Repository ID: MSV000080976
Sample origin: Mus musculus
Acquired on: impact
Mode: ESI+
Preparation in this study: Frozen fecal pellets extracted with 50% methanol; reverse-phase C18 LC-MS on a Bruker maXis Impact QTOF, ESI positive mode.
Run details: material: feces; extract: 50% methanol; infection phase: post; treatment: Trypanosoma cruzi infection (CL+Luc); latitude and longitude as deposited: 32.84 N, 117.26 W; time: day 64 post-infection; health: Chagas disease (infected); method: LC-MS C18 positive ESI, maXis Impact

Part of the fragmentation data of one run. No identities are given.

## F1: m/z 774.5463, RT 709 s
strong (>30%): 725.4997 725.8367 726.1652 726.5081
medium (5-30%): 395.2579 505.3388 726.8401 754.8452 755.5254 773.0215

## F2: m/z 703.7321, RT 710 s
strong (>30%): 703.7216
medium (5-30%): 226.9548 417.2602 447.2945 689.2106 700.2115 700.4611 700.7194 700.9640
weak (<5%): 688.9554

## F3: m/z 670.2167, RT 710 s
strong (>30%): 666.9454 667.1965 667.4478 667.6973
medium (5-30%): 656.1861 667.9495 668.1974
weak (<5%): 656.6923 666.4621 667.7975

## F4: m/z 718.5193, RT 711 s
strong (>30%): 380.2475 409.2656 438.2911 447.2934 467.3097 467.8114 496.3307 525.3533 714.9792 715.2336

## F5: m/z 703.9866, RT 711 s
strong (>30%): 226.9555 387.2437 409.2671 666.9456 700.4664 700.7175 700.9707 701.4678 701.8162 702.4731

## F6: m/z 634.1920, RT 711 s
strong (>30%): 226.9558 630.6697 630.9206 631.4208

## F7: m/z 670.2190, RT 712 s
strong (>30%): 666.9481 667.1963 667.4492 667.6997
medium (5-30%): 666.7047 667.9530 668.2028
weak (<5%): 655.9370 656.1841 656.4457

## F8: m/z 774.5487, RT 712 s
strong (>30%): 725.5040 725.8358 726.1661
medium (5-30%): 366.2357 424.2716 453.2938 496.3313 511.3397 726.4984 726.8333

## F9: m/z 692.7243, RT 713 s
strong (>30%): 692.7147
medium (5-30%): 689.2149 689.4648 689.7092
weak (<5%): 606.3877 656.4413 678.2000 688.9767 689.9542

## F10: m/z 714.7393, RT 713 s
strong (>30%): 380.2463 409.2692 438.2895 467.3089 496.3317 714.7310
medium (5-30%): 186.1268 389.2550 447.2934 525.3546

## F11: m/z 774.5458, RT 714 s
strong (>30%): 725.4993 725.8357 726.1681 726.5077
medium (5-30%): 424.2768 453.2917 467.3067 482.3190 540.3535 773.0237

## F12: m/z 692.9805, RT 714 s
strong (>30%): 417.2590 533.3519 655.9551 656.1848 678.2016 689.4559 689.7277 689.9690 691.4525

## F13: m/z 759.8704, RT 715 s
strong (>30%): 740.1788 740.5065 740.8476
medium (5-30%): 132.1042 216.9267 226.9544 409.2754 431.2849 467.3086 740.7296

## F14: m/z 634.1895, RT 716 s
strong (>30%): 90.9809 158.9694 226.9510 554.3781 609.7956 630.9283 631.4288

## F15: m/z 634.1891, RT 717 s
strong (>30%): 158.9663 170.0377 226.9530 631.4316 632.4377

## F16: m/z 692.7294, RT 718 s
strong (>30%): 117.0946 226.9511 380.2462 394.2561 403.7567 411.9245 482.3128 689.2031 689.4570 689.9594

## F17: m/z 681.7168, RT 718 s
strong (>30%): 681.7077
medium (5-30%): 678.2061 678.4544
weak (<5%): 158.9666 666.9420 667.1962 667.4527 677.9545 678.7052 679.4633

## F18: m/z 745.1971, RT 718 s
strong (>30%): 725.5027 725.8342 726.1689
medium (5-30%): 725.7388 726.5050 726.8370 741.5146 743.5099
weak (<5%): 725.9886 743.2590

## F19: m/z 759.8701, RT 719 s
strong (>30%): 226.9533 402.2600 409.2676 438.2936 460.3004 467.3084 518.3378 679.4685 740.1809 740.5037

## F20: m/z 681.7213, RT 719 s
strong (>30%): 226.9547 446.2931 666.9506 667.4484 678.2109 678.4559 678.6931 678.9565 679.4617
medium (5-30%): 670.1887

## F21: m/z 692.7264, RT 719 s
strong (>30%): 117.0951 157.1266 226.9509 482.3172 563.3589 689.2148 689.4567 690.5031 690.9709 691.1337

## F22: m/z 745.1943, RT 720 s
strong (>30%): 725.4998 725.8356 726.1700
medium (5-30%): 438.2881 467.3119 496.3330 726.5049 726.8354 743.0093 743.5123

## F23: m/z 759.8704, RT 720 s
strong (>30%): 402.2593 431.2825 438.2882 447.2938 489.3239 496.3338 496.8282 525.3538 740.5046 745.1853

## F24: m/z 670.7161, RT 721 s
strong (>30%): 667.1967 667.4460 667.7015 667.9504
medium (5-30%): 226.9512 656.1875 656.4468 656.7006 667.7805 668.2037

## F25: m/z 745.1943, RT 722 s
strong (>30%): 438.2921 467.3113 725.5016 725.8318 726.1708 726.5006
medium (5-30%): 380.2503 409.2726 496.3358 743.4991

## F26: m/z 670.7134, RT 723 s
strong (>30%): 655.9336 656.1864 656.4496 666.9507 667.1987 667.4478 667.7056 667.9489 668.1292 668.4620

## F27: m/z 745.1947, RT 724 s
strong (>30%): 409.2666 438.2876 438.7901 447.2936 467.3164 496.3300 725.4946 725.8339 726.1669 743.2531

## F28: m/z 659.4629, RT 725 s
strong (>30%): 655.9402 656.1928 656.4393 656.6923 656.9377
medium (5-30%): 158.9672 216.9257 226.9527 644.9348 657.1965

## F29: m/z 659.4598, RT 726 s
strong (>30%): 655.9390 656.1976 656.4415 656.6931
medium (5-30%): 158.9669 644.9323 645.1918 645.4398 656.9500 657.2026

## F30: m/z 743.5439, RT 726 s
strong (>30%): 438.2918 447.2957 739.9933 740.2439 740.4996 740.7505
medium (5-30%): 467.3097 496.3352 725.5007 740.1776
